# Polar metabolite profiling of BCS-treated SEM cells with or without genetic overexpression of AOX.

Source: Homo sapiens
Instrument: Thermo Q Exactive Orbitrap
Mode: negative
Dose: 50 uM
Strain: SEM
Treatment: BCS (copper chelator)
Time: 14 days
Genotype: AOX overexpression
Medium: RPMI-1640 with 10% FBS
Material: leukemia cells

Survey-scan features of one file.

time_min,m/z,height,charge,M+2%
12.55,192.023,1.2e5,-,-
12.55,179.056,7.9e4,-,-
12.55,88.988,7.8e4,-,-
12.55,99.045,7.2e4,-,-
12.55,111.020,6.8e4,-,-
12.55,125.061,6.3e4,-,-
12.57,351.057,9.9e4,-,-
12.57,461.057,8.9e4,-,-
12.57,155.108,7.7e4,-,-
12.57,159.103,7.4e4,-,-
12.57,173.118,5.6e4,-,-
12.60,76.970,2.3e5,-,-
12.60,339.057,7.9e4,-,-
12.60,112.999,6.1e4,-,-
12.60,139.076,5.1e4,-,-
12.65,112.988,2.5e5,-,-
12.65,169.087,1.0e5,-,-
12.65,213.150,6.0e4,-,-
12.70,367.052,7.6e4,1,-
12.70,422.088,7.6e4,-,-
12.73,115.076,7.5e5,-,-
12.73,173.082,8.6e4,-,-
12.73,170.028,5.3e4,-,-
12.75,129.019,9.1e5,-,-
12.75,116.983,8.4e5,-,-
12.75,392.047,2.3e5,-,-
12.83,172.025,4.2e5,-,-
12.83,97.029,6.7e4,-,-
12.85,337.041,7.4e4,-,-
12.86,125.024,2.6e5,-,-
12.86,199.008,6.6e4,-,-
12.88,163.113,6.1e4,-,-
12.88,211.134,5.2e4,-,-
12.91,112.988,2.4e5,-,-
12.91,419.871,5.6e4,-,-
12.93,421.872,7.0e4,-,-
12.93,499.849,5.8e4,-,-
12.96,153.092,5.1e4,-,-
12.98,579.028,1.0e5,-,-
12.99,521.983,5.2e5,-,-
12.99,318.848,1.2e5,-,-
12.99,149.010,7.1e4,-,-
12.99,314.847,5.3e4,-,-
13.01,543.952,2.8e5,1,18
13.01,349.042,3.2e5,1,-
13.01,158.893,1.5e5,-,-
13.01,161.894,1.5e5,-,-
13.03,234.872,5.8e5,-,-
13.03,242.873,3.9e5,-,-
13.04,312.849,6.8e4,-,-
13.04,320.851,5.2e4,-,-
13.06,239.871,3.8e5,-,-
13.06,315.849,8.5e4,-,-
13.06,271.473,7.7e4,-,-
13.06,189.004,1.0e6,1,-
13.06,240.871,1.0e6,-,-
13.06,238.870,7.2e5,-,-
13.06,237.871,6.5e5,-,-
13.06,236.870,4.0e5,-,-
13.06,162.893,3.4e5,-,-
13.06,160.893,2.4e5,-,-
13.06,156.895,2.1e5,-,-
13.06,164.895,1.3e5,-,-
13.06,98.025,1.1e5,-,-
13.06,522.986,7.5e4,-,-
13.06,133.087,6.9e4,-,-
13.06,418.873,5.6e4,-,-
13.09,159.894,2.3e5,-,-
13.09,316.848,1.1e5,-,-
13.14,199.134,7.2e4,-,-
13.16,347.026,2.6e5,-,-
13.17,187.966,5.8e4,-,-
13.30,215.997,7.1e4,-,-
13.40,99.009,4.7e5,-,-
13.40,112.988,2.5e5,-,-
13.45,258.921,1.1e5,-,-
13.53,231.948,9.8e4,-,-
13.56,129.019,7.3e5,-,-
13.58,153.112,1.1e5,-,-
13.63,209.009,9.1e4,-,-
13.63,137.024,8.0e4,-,-
13.63,146.046,5.4e4,-,-
13.65,441.943,1.0e5,-,-
13.65,502.013,8.5e4,-,-
13.66,342.045,6.8e5,-,-
13.66,240.051,5.5e5,1,-
13.66,110.025,3.1e5,-,-
13.66,112.988,2.4e5,-,-
13.66,663.116,1.5e5,1,-
13.66,445.941,1.2e5,-,-
13.66,444.942,1.2e5,-,-
13.66,172.062,5.6e4,-,-
13.68,364.027,1.5e5,1,-
13.68,424.036,1.2e5,-,-
13.68,358.018,7.1e4,1,-
13.68,386.009,6.0e4,-,-
13.68,390.981,5.8e4,-,-
13.68,121.029,7.3e5,-,-
13.68,447.942,1.9e5,-,-
13.68,216.051,1.5e5,-,-
13.68,159.528,1.2e5,2,-
13.68,685.100,9.0e4,-,-
13.68,446.943,8.6e4,-,-
13.68,343.048,8.5e4,-,-
13.68,449.944,7.3e4,-,-
13.68,443.942,6.3e4,-,-
13.68,284.041,5.9e4,-,-
13.71,89.024,7.2e5,-,-
13.71,289.020,7.2e4,-,-
13.71,122.033,5.5e4,-,-
13.74,112.988,2.4e5,-,-
13.74,229.976,6.1e4,-,-
13.81,112.988,2.3e5,-,-
13.89,112.988,1.4e5,-,-
14.02,154.947,1.9e5,-,-
14.05,172.958,5.6e5,-,-
14.05,112.988,2.0e5,-,-
14.07,369.198,1.2e5,-,-
14.07,178.060,1.0e5,-,-
14.07,235.079,8.0e4,-,-
14.10,131.083,4.4e5,-,-
14.10,195.086,2.6e5,-,-
14.12,347.026,1.3e5,-,-
14.12,115.076,7.1e5,-,-
14.12,174.108,1.5e5,-,-
14.12,213.982,1.4e5,-,-
14.12,237.124,1.4e5,-,-
14.12,379.207,9.9e4,-,-
14.12,182.109,5.4e4,-,-
14.15,183.113,1.0e6,-,-
14.17,138.093,1.5e5,-,-
14.17,205.095,1.1e5,-,-
14.35,116.928,3.2e5,-,-
14.38,194.906,4.9e5,-,-
14.38,105.019,3.4e5,-,-
14.38,112.988,1.7e5,-,-
14.38,272.883,1.6e5,-,-
14.38,195.906,6.8e4,-,-
14.41,201.113,8.3e4,-,-
14.41,198.954,7.9e4,-,-
14.51,254.982,2.4e5,-,-
14.64,115.076,6.4e5,-,-
14.67,134.047,5.9e4,-,-
14.72,89.024,7.3e5,-,-
14.82,75.009,4.3e5,-,-
14.87,112.988,1.5e5,-,-
14.90,298.914,5.5e4,-,-
14.98,254.982,9.3e4,-,-
15.00,93.019,6.3e4,-,-
15.08,135.945,1.2e5,-,-
15.11,112.988,1.4e5,-,-
15.11,214.000,7.8e4,-,-
15.18,238.892,9.8e4,-,-
15.21,129.019,5.7e5,-,-
15.24,115.076,6.6e5,-,-
15.24,378.988,6.5e4,1,-
15.26,413.959,7.6e4,1,-
15.26,432.942,5.4e4,1,-
15.29,412.955,4.6e5,-,-
15.29,213.982,2.2e5,-,-
15.32,137.941,5.4e4,-,-
15.34,411.963,8.9e5,-,-
15.39,111.009,4.3e5,-,-
15.42,93.019,6.1e4,-,-
15.50,444.948,9.4e4,-,-
15.55,141.002,1.0e5,-,-
15.63,129.019,5.9e5,-,-
15.65,111.009,4.1e5,-,-
15.65,105.019,3.5e5,-,-
15.65,112.988,1.3e5,-,-
15.73,138.020,8.2e5,-,-
15.78,105.019,3.2e5,-,-
15.78,101.061,2.9e5,-,-
15.78,112.988,1.5e5,-,-
15.81,115.076,6.8e5,-,-
15.81,93.019,5.3e4,-,-
15.86,90.971,9.2e4,-,-
15.89,406.903,1.1e5,-,-
15.94,232.925,9.0e4,-,-
15.99,112.988,1.4e5,-,-
16.02,363.977,7.4e4,-,-
16.10,138.020,7.7e5,-,-
16.23,138.020,7.7e5,-,-
16.23,112.988,1.3e5,-,-
16.38,115.076,7.5e5,-,-
16.48,328.925,1.6e5,-,-
16.49,156.943,7.5e4,-,-
16.62,173.958,6.2e4,-,-
16.69,89.024,7.8e5,-,-
16.69,112.988,1.4e5,-,-
16.71,250.948,1.1e5,-,-
16.77,111.009,4.1e5,-,-
16.77,105.019,3.6e5,-,-
16.77,99.009,3.6e5,-,-
16.77,112.988,1.8e5,-,-
16.85,75.009,3.5e5,-,-
16.98,112.988,1.3e5,-,-
17.08,314.886,7.4e4,-,-
17.23,335.017,8.2e4,-,-
17.26,254.919,7.1e4,-,-
